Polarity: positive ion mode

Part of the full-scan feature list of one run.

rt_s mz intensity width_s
1016 790.600 6.4e1 20
1016 711.596 6.3e1 8
1016 697.599 6.1e1 3
1016 291.251 6.1e1 6
1016 519.137 5.8e1 5
1016 533.358 5.5e1 4
1016 355.290 5.1e1 13
1016 426.395 5.0e1 4
1016 552.184 4.4e1 3
1017 559.489 7.3e1 5
1017 551.183 6.8e1 5
1017 715.614 5.8e1 7
1017 758.589 4.8e1 8
1017 382.333 3.8e1 4
1017 279.164 3.8e1 3
1017 424.368 1.3e2 6
1017 579.558 1.2e2 3
1017 670.578 1.1e2 9
1017 593.559 1.1e2 4
1017 645.598 7.4e1 4
1017 541.149 6.4e1 3
1017 402.295 6.4e1 6
1017 575.433 6.2e1 4
1017 557.095 5.5e1 5
1017 420.347 4.7e1 6
1017 383.323 4.6e1 5
1017 336.294 4.5e1 4
1018 561.492 1.1e2 16
1018 550.180 1.1e2 5
1018 503.420 9.4e1 5
1018 569.466 9.4e1 8
1018 366.315 9.1e1 8
1018 616.461 8.2e1 6
1018 673.540 7.5e1 3
1018 502.410 7.4e1 9
1018 597.500 7.4e1 3
1018 433.356 5.2e1 4
1018 195.121 4.3e1 25
1018 506.454 9.7e1 8
1018 611.521 7.3e1 4
1018 609.610 7.0e1 4
1018 497.473 6.2e1 4
1018 832.246 5.7e1 15
1018 457.355 5.3e1 5
1018 583.596 5.3e1 14
1019 789.474 1.1e2 4
1019 530.450 1.0e2 6
1019 613.508 9.0e1 7
1019 512.513 7.9e1 12
1019 486.388 5.6e1 4
1019 444.343 5.0e1 3
1019 542.430 1.3e2 3
1019 720.416 1.2e2 3
1019 703.406 1.0e2 3
1019 792.569 8.6e1 2
1019 752.508 8.1e1 2
1019 808.553 8.0e1 3
1019 399.313 5.9e1 4
1019 409.357 4.0e1 5
1020 662.636 1.1e2 3
1020 788.638 4.5e1 5
1020 251.182 3.9e1 4
1021 716.231 1.2e2 3
1021 626.552 1.1e2 6
1021 559.479 1.1e2 21
1021 369.320 4.5e1 3
1021 439.386 8.6e1 12
1021 669.572 7.8e1 4
1021 638.536 6.4e1 4
1022 591.549 1.3e2 4
1022 690.668 8.3e1 5
1022 747.561 7.8e1 3
1022 436.378 7.5e1 5
1022 553.548 7.5e1 3
1022 250.179 7.2e1 5
1022 401.291 1.3e2 3
1022 495.450 1.3e2 24
1022 512.409 1.2e2 4
1022 551.520 1.2e2 12
1022 596.605 1.1e2 8
1022 627.524 1.0e2 5
1022 266.172 9.4e1 4
1022 624.640 9.1e1 7
1022 713.612 7.3e1 3
1022 209.157 6.6e1 4
1022 541.550 4.6e1 8
1023 479.421 1.3e2 22
1023 520.478 1.3e2 7
1023 509.466 1.2e2 5
1023 407.334 1.2e2 9
1023 517.439 1.2e2 6
1023 559.477 1.1e2 11
1023 670.590 1.1e2 5
1023 547.493 1.1e2 6
1023 625.535 1.1e2 9
1023 640.564 1.0e2 5
1023 453.405 1.0e2 8
1023 518.456 1.0e2 4
1023 583.489 1.0e2 3
1023 611.528 1.0e2 12
1023 193.157 9.2e1 5
1023 555.459 9.1e1 8
1023 746.573 9.1e1 30
1023 336.319 8.7e1 2
1023 229.201 8.3e1 4
1023 303.304 8.3e1 4
1023 644.497 7.7e1 5
1023 211.168 7.6e1 5
1023 595.484 7.3e1 3
1023 175.147 7.2e1 5
1023 472.371 5.1e1 5
1023 503.413 1.3e2 4
1023 487.379 1.3e2 17
1023 554.550 1.3e2 6
1023 565.538 1.2e2 11
1023 505.442 1.2e2 7
1023 465.406 1.2e2 14
1023 700.571 1.2e2 5
1023 449.378 1.1e2 14
1023 597.511 1.1e2 4
1023 657.556 1.1e2 16
1023 447.357 1.1e2 12
1023 461.380 1.0e2 5
1023 627.535 9.6e1 10
1023 664.663 9.5e1 6
1023 502.418 8.1e1 5
1023 392.306 7.9e1 9
1023 431.330 7.6e1 5
1023 672.638 7.1e1 4
1023 409.346 7.1e1 9
1024 577.535 1.3e2 34
1024 507.457 1.3e2 14
1024 616.578 1.1e2 7
1024 489.415 9.6e1 4
1024 568.465 9.5e1 8
1024 501.399 9.4e1 12
1024 641.541 9.4e1 7
1024 511.490 9.3e1 12
1024 471.362 7.9e1 20
1024 582.482 7.6e1 4
1024 728.591 7.5e1 7
1024 567.563 7.4e1 13
1024 500.404 6.8e1 6
1024 729.604 6.3e1 6
1024 834.615 5.9e1 3
1024 458.364 5.3e1 5
1024 906.741 4.8e1 9
1024 707.504 4.7e1 6
1024 534.492 1.3e2 19
1024 629.531 1.2e2 6
1024 477.410 1.1e2 10
1024 540.548 1.1e2 8
1024 703.551 1.0e2 16
1024 616.475 1.0e2 4
1024 501.407 9.8e1 12
1024 544.470 9.7e1 8
1024 525.506 9.6e1 3
1024 516.432 9.2e1 12
1024 435.361 8.7e1 12
1024 674.649 8.5e1 4
1024 403.300 7.7e1 16
1024 716.572 7.5e1 4
1024 397.346 7.2e1 4
1024 788.606 6.8e1 8
1024 433.346 6.1e1 6
1024 730.563 5.1e1 4
1024 416.307 3.8e1 5
1025 546.484 1.2e2 4
1025 451.393 1.2e2 47
1025 526.524 1.1e2 8
1025 459.352 1.1e2 12
1025 558.479 1.1e2 16
1025 513.419 1.1e2 8
1025 476.408 9.3e1 7
1025 685.584 8.5e1 6
1025 411.359 8.4e1 9
1025 405.317 7.8e1 7
1025 462.392 7.8e1 3
1025 486.396 7.4e1 4
1025 740.635 7.2e1 6
1025 920.720 7.1e1 17
1025 610.513 7.1e1 5
1025 533.359 7.0e1 7
1025 653.673 4.1e1 4
1025 182.191 4.1e1 13
1025 543.446 1.3e2 37
1025 527.430 1.3e2 16
1025 603.540 1.3e2 10
1025 532.474 1.1e2 41
1025 581.577 1.1e2 8
1025 503.428 9.7e1 4
1025 726.621 8.3e1 16
1025 394.334 7.5e1 3
1025 474.386 7.4e1 8
1025 422.372 6.5e1 6
1025 554.437 5.5e1 8
1025 525.405 5.2e1 6
1025 755.631 4.7e1 5
1025 513.518 4.4e1 4
1025 835.626 4.1e1 5
